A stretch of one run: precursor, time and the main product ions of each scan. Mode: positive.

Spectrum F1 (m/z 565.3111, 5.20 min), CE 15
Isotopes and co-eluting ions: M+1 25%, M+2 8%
104.1077 9
125.0014 7
155.0084 11
155.0132 9
166.0596 4
184.0731 56
185.0788 3
225.0130 3
225.0199 3
282.2766 4
285.2791 2
310.3177 3
341.3041 100
342.3080 24
376.3300 3
429.3206 3
481.2239 4
504.2492 3
548.3431 2
550.3228 3
565.3050 3
565.3193 3

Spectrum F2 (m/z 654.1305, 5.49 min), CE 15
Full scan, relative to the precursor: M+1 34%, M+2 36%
501.1334 16
502.1405 4
545.1222 2
559.1409 17
560.1483 30
561.1453 7
561.1561 5
562.1505 2
573.1587 2
574.1591 2
595.1224 5
597.1097 2
601.1459 2
603.1213 2
603.1328 2
618.1456 4
618.1584 4
619.1604 71
620.1635 25
621.1657 5
621.1801 2
654.1285 100

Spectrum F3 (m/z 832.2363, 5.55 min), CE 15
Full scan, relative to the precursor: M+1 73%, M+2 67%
147.0657 18
207.0323 16
221.0839 36
222.0840 10
266.9988 29
267.9990 7
281.0507 65
282.0483 14
282.0548 10
283.0475 9
326.9651 12
341.0166 29
342.0134 8
355.0693 100
356.0658 16
356.0729 19
357.0695 14
400.9846 7
401.9879 6
415.0378 13
429.0829 6
832.2413 7

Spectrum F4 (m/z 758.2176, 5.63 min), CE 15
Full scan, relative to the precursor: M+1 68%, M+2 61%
147.0656 21
149.0452 10
184.0721 21
207.0317 19
208.0330 8
221.0838 24
222.0860 9
266.9963 8
281.0506 100
282.0479 11
282.0550 10
283.0487 19
326.9661 16
341.0112 11
341.0185 39
342.0181 12
343.0136 10
355.0702 18
356.0691 10
415.0365 16
429.0905 10
758.2167 13

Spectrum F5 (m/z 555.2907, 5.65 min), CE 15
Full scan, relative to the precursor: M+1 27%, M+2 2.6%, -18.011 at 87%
109.0287 3
109.1024 4
125.1342 2
155.0103 69
156.0119 3
225.0193 3
239.2332 4
243.0198 4
313.2722 100
314.2754 20
317.0623 5
393.2373 4
401.2870 6
429.2568 3
478.0885 3
522.0033 2
537.2657 2
537.2823 3

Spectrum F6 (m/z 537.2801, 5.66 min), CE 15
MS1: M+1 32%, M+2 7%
109.1004 4
123.1144 7
155.0081 11
155.0130 15
184.0712 5
225.0135 3
265.0174 4
281.0497 17
281.0572 10
282.0451 3
282.0527 4
282.2775 4
283.0488 7
303.2558 4
313.2739 100
314.2756 22
326.9641 10
343.0106 3
393.2384 3
401.2626 9
485.2591 4
537.2858 7

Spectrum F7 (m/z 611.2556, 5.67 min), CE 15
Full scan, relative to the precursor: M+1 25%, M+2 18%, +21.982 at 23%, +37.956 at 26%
184.0757 6
207.0314 9
221.0838 10
266.9957 9
267.9951 6
281.0452 6
281.0543 7
311.2607 6
313.2736 14
316.9950 10
355.0683 38
356.0707 23
357.0613 15
400.9810 10
401.9904 8
402.9812 8
446.3184 7
446.3272 8
449.2032 6
470.8739 6
473.3328 6
611.2539 100

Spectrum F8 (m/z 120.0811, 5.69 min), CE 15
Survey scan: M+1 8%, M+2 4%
104.0464 49
107.0607 37
120.0797 100

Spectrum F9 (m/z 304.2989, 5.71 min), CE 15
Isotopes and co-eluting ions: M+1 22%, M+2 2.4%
134.1151 5
140.0135 4
144.1043 10
154.0640 4
161.1338 6
162.0936 4
163.0946 6
192.0726 7
193.0977 5
200.1087 6
206.1624 4
212.2369 100
213.2366 10
250.9654 4
262.1811 16
267.0183 5
287.1772 4
288.1252 7
290.1702 4
290.2467 4
300.6791 4
304.2983 92

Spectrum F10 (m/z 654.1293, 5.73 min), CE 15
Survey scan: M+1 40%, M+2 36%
500.1233 3
500.1348 3
501.1339 18
502.1322 3
502.1423 5
503.1401 2
545.1185 2
559.1341 11
559.1484 6
560.1422 18
560.1597 8
561.1523 9
573.1522 2
595.1138 5
596.1266 3
618.1429 3
618.1577 5
619.1611 72
620.1602 24
620.1755 4
621.1646 4
654.1295 100

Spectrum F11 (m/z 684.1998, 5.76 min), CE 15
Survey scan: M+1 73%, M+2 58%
147.0661 21
207.0319 38
221.0799 10
221.0848 27
266.9993 31
267.9993 9
281.0500 27
324.9865 20
341.0164 100
341.0248 19
342.0162 36
343.0174 36
355.0675 14
355.0752 14
359.0275 10
400.9861 16
401.9836 9
402.9793 9
429.0878 44
430.0849 10
431.0788 8
684.1998 12

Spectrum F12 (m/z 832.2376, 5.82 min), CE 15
147.0661 23
207.0301 15
221.0845 56
222.0803 6
266.9983 30
268.0014 6
281.0510 83
282.0497 7
282.0549 7
283.0487 11
326.9651 13
341.0156 28
342.0189 10
355.0681 100
356.0610 7
356.0691 28
356.0762 8
357.0656 21
400.9893 6
415.0361 12
429.0854 11
832.2299 8

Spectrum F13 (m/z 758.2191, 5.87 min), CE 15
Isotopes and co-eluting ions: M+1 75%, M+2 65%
147.0620 9
147.0661 32
149.0446 6
184.0728 40
207.0306 17
221.0848 21
265.0200 7
266.9979 16
281.0508 100
282.0523 27
283.0533 8
324.9911 6
326.9651 19
341.0177 42
342.0140 15
342.0230 8
343.0140 6
355.0671 19
415.0273 6
429.0862 15
503.1015 11
758.2173 15

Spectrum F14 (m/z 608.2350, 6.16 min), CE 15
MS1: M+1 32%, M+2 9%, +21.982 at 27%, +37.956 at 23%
136.9324 15
155.0109 32
221.0833 25
221.0887 13
222.0846 13
266.9936 20
267.0008 60
267.9943 13
281.0502 27
285.0112 18
285.0295 19
311.0267 37
326.9610 21
355.0604 17
355.0674 73
355.0748 29
400.9814 35
503.1864 67
507.1907 13
521.2040 55
523.2156 19
608.2283 100

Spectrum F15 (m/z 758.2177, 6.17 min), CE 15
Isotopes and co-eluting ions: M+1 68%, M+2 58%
147.0668 33
184.0729 32
207.0294 8
207.0332 16
221.0824 10
221.0884 12
281.0502 100
282.0495 13
282.0565 12
283.0513 10
326.9658 14
341.0166 43
342.0137 14
343.0135 8
355.0659 13
356.0680 7
415.0410 12
429.0901 6
430.0902 7
503.1052 10
505.1125 8
758.2159 14

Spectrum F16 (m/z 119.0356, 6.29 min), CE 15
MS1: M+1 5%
113.5797 74
119.0361 100

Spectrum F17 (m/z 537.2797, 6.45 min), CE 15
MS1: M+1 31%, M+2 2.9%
109.1027 7
119.0375 5
137.0465 100
138.0496 10
147.0656 12
149.0441 4
184.0783 3
221.0837 8
249.0238 4
281.0478 16
282.0486 7
283.0495 6
283.1450 4
313.2695 8
313.2790 6
314.2751 6
326.9623 4
395.2611 7
412.2230 5
500.2078 5
501.2130 6
520.2733 5

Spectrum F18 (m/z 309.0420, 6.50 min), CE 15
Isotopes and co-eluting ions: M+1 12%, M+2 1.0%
107.0840 7
110.0735 6
131.0869 8
134.0833 9
134.1213 7
138.0926 13
146.0480 100
146.0990 8
149.0988 27
153.0681 7
167.0631 7
172.0723 10
181.0062 14
181.0121 28
194.1166 7
212.1291 7
236.1333 7
247.1528 7
250.9643 6
253.1865 9
265.2001 9
291.1761 8

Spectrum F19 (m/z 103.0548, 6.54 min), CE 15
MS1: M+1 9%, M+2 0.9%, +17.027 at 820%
100.9421 20
103.0539 100

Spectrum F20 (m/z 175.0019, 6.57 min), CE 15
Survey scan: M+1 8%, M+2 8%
101.0625 89
104.0472 42
150.0495 67
152.0591 28
152.0648 100
157.0439 47
161.0836 75

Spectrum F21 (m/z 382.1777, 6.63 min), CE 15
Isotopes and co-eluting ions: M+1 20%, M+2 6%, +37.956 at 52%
125.0143 2
125.0187 3
126.0247 31
127.0332 7
170.0741 3
185.0978 100
186.1017 9
187.0939 4
338.1859 3

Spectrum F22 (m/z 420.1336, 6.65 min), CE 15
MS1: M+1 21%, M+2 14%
122.0214 23
122.0577 21
142.0785 20
153.0705 23
157.1047 39
159.1160 29
162.0882 18
171.1184 24
177.1128 17
221.1340 23
223.0516 99
224.0562 27
225.0486 20
237.1547 17
252.1781 20
259.8707 33
262.1051 26
285.0295 18
333.0675 100
335.0681 20
361.0608 18
402.2836 17

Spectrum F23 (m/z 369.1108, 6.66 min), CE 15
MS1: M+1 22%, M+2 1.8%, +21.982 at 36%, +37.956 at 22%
108.0152 25
116.0653 20
126.0595 20
131.0865 27
132.0879 20
158.0289 51
159.0124 21
160.0447 37
174.9930 40
175.9976 21
178.0506 49
198.9643 40
200.1291 26
204.0352 100
235.0124 26
265.0230 58
268.2555 48
268.2625 23
269.2689 36
281.0463 21
324.9863 30
354.2502 33

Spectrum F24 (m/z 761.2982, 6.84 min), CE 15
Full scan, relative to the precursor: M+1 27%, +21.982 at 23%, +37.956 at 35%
147.0667 7
184.0709 8
208.0335 4
213.1392 3
241.1338 28
242.1343 4
281.0498 10
282.0495 8
283.0461 5
283.0558 4
299.1364 34
299.1428 25
300.1425 5
341.0181 6
343.0066 4
355.0672 4
457.1606 35
475.1680 100
476.1673 7
476.1782 19
477.1755 7
761.2877 3

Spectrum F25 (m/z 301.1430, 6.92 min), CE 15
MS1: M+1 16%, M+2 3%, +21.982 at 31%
110.0699 11
115.0529 5
122.0309 5
124.0438 8
125.0005 5
126.0255 4
140.0404 12
140.1055 5
142.0563 4
152.0379 5
153.0249 6
168.0097 5
170.0491 12
173.1380 6
188.0442 5
195.0891 9
197.0420 4
212.2368 100
213.2386 7
229.0962 7
243.1651 4
289.9566 4

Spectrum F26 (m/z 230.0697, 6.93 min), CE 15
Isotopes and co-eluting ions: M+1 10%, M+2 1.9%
100.0657 49
107.0505 49
108.0136 95
112.0111 35
112.0671 37
112.0762 40
116.9872 100
131.0582 37
134.9975 95
137.0674 53
141.0698 56
144.0684 44
147.0544 37
155.0271 48
158.1159 88
163.0907 63
170.0471 95
170.9662 67
171.0316 44
174.0373 40
201.0467 49
218.1085 70

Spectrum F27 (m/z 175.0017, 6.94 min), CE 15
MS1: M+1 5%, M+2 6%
102.0955 79
106.0760 62
107.0343 100
134.0471 59
135.0279 67
146.0625 49
147.0809 41
148.0792 36
149.1062 54
173.0724 38

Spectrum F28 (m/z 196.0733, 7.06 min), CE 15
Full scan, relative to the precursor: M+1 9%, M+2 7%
100.1112 35
106.0625 100
107.0869 81
108.0828 35
115.0554 63
123.0905 56
125.1089 35
129.1028 51
133.0980 35
136.0506 58
138.0815 35
141.0704 47
154.0654 49
157.1019 51
165.0680 42
179.0844 74
182.0976 67
196.0719 78

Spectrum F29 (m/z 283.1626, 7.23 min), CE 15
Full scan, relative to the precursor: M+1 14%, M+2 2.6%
135.0306 12
140.0683 27
144.1029 6
152.0569 19
166.0838 100
167.0853 4
167.0901 5

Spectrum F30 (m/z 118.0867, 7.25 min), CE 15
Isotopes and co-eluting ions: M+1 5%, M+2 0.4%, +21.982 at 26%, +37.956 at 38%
101.0827 1
103.0555 1
112.0846 1
118.0867 100

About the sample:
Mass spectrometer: Waters SYNAPT G2-S
